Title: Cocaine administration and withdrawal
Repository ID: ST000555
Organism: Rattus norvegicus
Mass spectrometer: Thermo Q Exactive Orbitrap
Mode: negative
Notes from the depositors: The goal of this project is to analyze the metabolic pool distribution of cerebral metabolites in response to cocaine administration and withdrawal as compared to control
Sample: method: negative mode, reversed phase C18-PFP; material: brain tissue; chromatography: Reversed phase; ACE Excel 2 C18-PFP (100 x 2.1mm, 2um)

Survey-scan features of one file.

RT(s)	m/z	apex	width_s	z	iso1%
336	631.1	9.7e4	2	-	-
336	647.6	6.5e4	2	-	-
336	565.4	1.4e6	2	-	-
336	824.3	9.1e5	2	1	42
336	315.8	2.9e5	2	-	-
336	321.4	1.9e5	3	1	25
336	538.8	1.2e5	2	-	-
336	685.9	1.1e5	4	1	61
336	582.7	1.0e5	2	-	-
336	730.6	9.6e4	2	-	-
336	564.3	8.3e4	3	-	-
336	644.7	7.6e4	5	-	-
336	907.4	7.6e4	3	-	-
336	514.4	7.4e4	2	1	20
336	873.3	7.2e4	4	-	-
336	616.0	7.2e5	3	1	40
336	728.9	9.3e4	3	-	-
336	367.0	7.3e4	4	-	-
337	606.8	3.4e5	2	1	16
337	249.3	1.8e5	2	-	-
337	632.9	1.2e5	7	1	38
337	776.4	1.2e5	1	-	-
337	464.3	2.1e5	2	1	24
337	452.3	2.1e5	2	-	-
337	453.4	1.2e5	2	-	-
337	554.1	1.2e5	2	-	-
337	381.0	7.0e4	3	-	-
338	541.9	1.1e5	2	-	-
338	592.0	3.8e5	2	1	41
338	578.0	3.5e5	2	1	34
338	255.3	2.7e5	12	-	-
338	876.3	8.2e4	3	-	-
338	225.2	7.4e4	4	-	-
339	359.3	2.5e5	2	1	25
339	619.0	1.9e5	1	1	36
339	714.4	1.2e5	3	1	31
339	923.4	9.0e4	2	1	85
339	309.3	1.0e7	2	1	20
339	502.4	7.8e4	2	1	40
339	354.9	7.7e4	3	1	30
339	295.3	3.4e5	2	-	-
339	979.4	7.9e4	1	1	47
340	478.3	2.4e6	2	1	27
340	363.2	1.1e6	2	1	21
340	956.9	2.8e5	2	1	52
340	392.7	2.3e5	3	1	20
340	219.2	1.7e5	3	1	23
340	658.9	1.0e5	2	1	57
340	348.9	7.6e4	2	-	-
340	275.2	7.0e5	2	1	24
340	257.3	3.2e5	2	1	23
340	289.2	1.9e5	2	1	21
340	256.4	9.8e4	4	-	-
340	380.9	8.6e4	2	-	-
341	971.2	1.0e5	3	-	-
341	931.0	9.1e4	2	1	35
341	568.0	1.1e6	2	1	34
341	407.3	1.0e5	3	1	24
341	637.0	9.4e4	4	1	66
341	297.3	2.3e6	2	1	20
341	452.4	1.1e6	2	1	24
341	554.1	8.0e5	2	1	28
341	618.0	1.7e5	2	-	-
341	945.3	1.0e5	2	1	59
341	538.3	7.0e4	2	1	32
342	604.1	1.2e5	3	1	39
343	594.0	2.1e5	3	1	36
343	580.1	1.9e5	2	1	41
343	875.3	1.0e5	4	-	-
343	874.6	6.7e4	2	-	-
343	245.2	6.4e4	2	1	13
344	335.3	1.5e5	2	1	30
344	251.2	9.5e4	4	1	22
344	561.8	8.3e4	4	1	36
344	297.4	3.3e6	2	1	19
344	251.3	9.1e4	4	1	23
344	979.4	7.9e4	3	-	-
344	478.4	1.0e7	2	1	28
344	957.1	1.7e6	2	1	58
344	389.2	5.5e5	2	1	22
344	956.4	3.2e5	2	-	-
344	301.3	2.2e5	2	-	-
344	375.0	9.2e4	3	-	-
344	407.2	8.2e4	2	-	-
344	315.3	6.8e4	2	-	-
345	618.0	1.1e6	2	1	36
345	331.3	9.9e5	38	-	-
345	695.4	4.5e5	2	1	50
346	604.1	5.0e5	2	1	36
346	617.3	2.1e5	2	-	-
346	874.8	8.0e4	3	-	-
347	594.0	1.3e6	2	1	29
347	580.1	8.9e5	2	1	27
347	663.0	7.2e4	2	-	-
347	283.2	3.2e6	2	1	20
347	492.3	2.4e5	2	1	37
347	593.3	2.2e5	2	-	-
347	374.3	1.7e5	3	-	-
347	323.3	1.6e5	3	1	28
347	750.7	1.3e5	2	-	-
